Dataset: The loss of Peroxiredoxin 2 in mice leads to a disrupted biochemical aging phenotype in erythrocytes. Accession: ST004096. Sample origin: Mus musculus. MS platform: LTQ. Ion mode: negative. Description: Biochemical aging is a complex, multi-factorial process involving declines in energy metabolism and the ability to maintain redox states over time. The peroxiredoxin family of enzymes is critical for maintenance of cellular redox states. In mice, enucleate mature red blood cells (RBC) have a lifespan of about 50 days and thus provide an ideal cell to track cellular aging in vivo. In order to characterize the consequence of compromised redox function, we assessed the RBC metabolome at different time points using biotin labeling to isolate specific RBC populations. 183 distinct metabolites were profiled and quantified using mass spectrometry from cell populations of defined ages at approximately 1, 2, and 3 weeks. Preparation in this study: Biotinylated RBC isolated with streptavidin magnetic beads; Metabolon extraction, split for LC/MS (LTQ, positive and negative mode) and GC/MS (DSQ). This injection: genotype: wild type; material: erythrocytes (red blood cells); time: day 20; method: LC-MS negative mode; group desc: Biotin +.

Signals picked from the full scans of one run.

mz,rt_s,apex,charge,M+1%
339.4,291,3.2e3,-,-
340.3,291,3.1e3,-,-
337.2,291,3.0e3,-,-
338.3,291,2.6e3,-,-
411.6,291,2.2e3,-,-
415.7,291,1.8e3,-,-
610.8,291,1.7e3,-,-
572.5,291,1.6e3,-,-
291.1,291,1.5e3,-,-
608.5,291,1.4e3,-,-
334.6,292,8.3e3,1,33
572.1,292,2.9e3,1,55
340.6,292,2.8e3,-,-
490.8,292,2.0e3,-,-
390.4,292,1.9e3,-,-
276.1,292,1.5e3,-,-
492.7,292,1.5e3,-,-
838.5,292,1.3e3,-,-
450.5,292,1.3e3,-,-
286.6,292,4.7e3,-,-
326.5,292,4.4e3,-,-
414.9,292,2.9e3,-,-
468.3,292,2.2e3,-,-
371.4,292,2.1e3,-,-
419.7,292,1.6e3,-,-
598.5,292,1.4e3,-,-
328.7,293,5.1e3,-,-
516.3,293,5.1e3,1,37
272.7,293,4.0e3,-,-
278.3,293,2.9e3,-,-
518.5,293,2.0e3,-,-
413.6,293,1.6e3,-,-
324.5,293,1.6e3,-,-
538.2,293,1.4e3,-,-
485.6,293,1.4e3,-,-
424.4,293,2.0e3,-,-
394.1,293,1.5e3,-,-
635.6,293,1.3e3,-,-
337.5,294,2.3e3,-,-
431.6,294,2.2e3,-,-
613.0,294,1.9e3,-,-
350.1,294,1.9e3,-,-
451.1,294,1.7e3,-,-
458.0,294,1.6e3,-,-
440.6,294,5.4e3,-,-
370.6,294,3.6e3,-,-
446.4,294,2.3e3,-,-
352.4,294,2.0e3,-,-
617.7,294,1.7e3,-,-
434.0,294,1.7e3,-,-
432.9,294,1.4e3,-,-
478.3,294,3.0e3,-,-
607.5,294,2.3e3,-,-
522.3,294,2.1e3,-,-
480.6,294,2.1e3,-,-
613.6,294,2.0e3,-,-
260.2,294,1.8e3,-,-
427.6,294,1.7e3,-,-
386.2,294,1.7e3,-,-
568.4,294,1.5e3,-,-
732.4,294,1.5e3,-,-
808.3,294,1.4e3,1,69
544.4,294,1.3e3,-,-
471.8,295,6.7e3,-,-
440.1,295,6.3e3,-,-
208.1,295,6.0e3,-,-
354.4,295,5.4e3,1,38
362.3,295,5.2e3,-,-
396.2,295,5.1e3,-,-
454.5,295,5.0e3,-,-
414.4,295,4.9e3,-,-
221.9,295,4.6e3,-,-
395.5,295,4.5e3,-,-
247.1,295,4.2e3,-,-
498.2,295,3.9e3,-,-
685.4,295,3.8e3,1,39
409.3,295,3.7e3,-,-
432.4,295,3.6e3,-,-
387.7,295,3.4e3,-,-
397.2,295,3.3e3,-,-
876.8,295,3.3e3,1,70
375.1,295,3.2e3,-,-
582.5,295,3.2e3,-,-
455.7,295,3.0e3,-,-
583.3,295,2.9e3,-,-
350.5,295,2.7e3,-,-
650.1,295,2.7e3,-,-
479.2,295,2.6e3,-,-
540.5,295,2.4e3,-,-
551.1,295,2.2e3,-,-
346.9,295,2.2e3,-,-
705.7,295,2.0e3,-,-
407.2,295,2.0e3,-,-
323.5,295,1.8e3,-,-
537.2,295,1.7e3,-,-
438.7,295,1.6e3,-,-
855.5,295,1.5e3,-,-
670.7,295,1.4e3,-,-
632.3,295,1.4e3,-,-
251.8,295,1.4e4,-,-
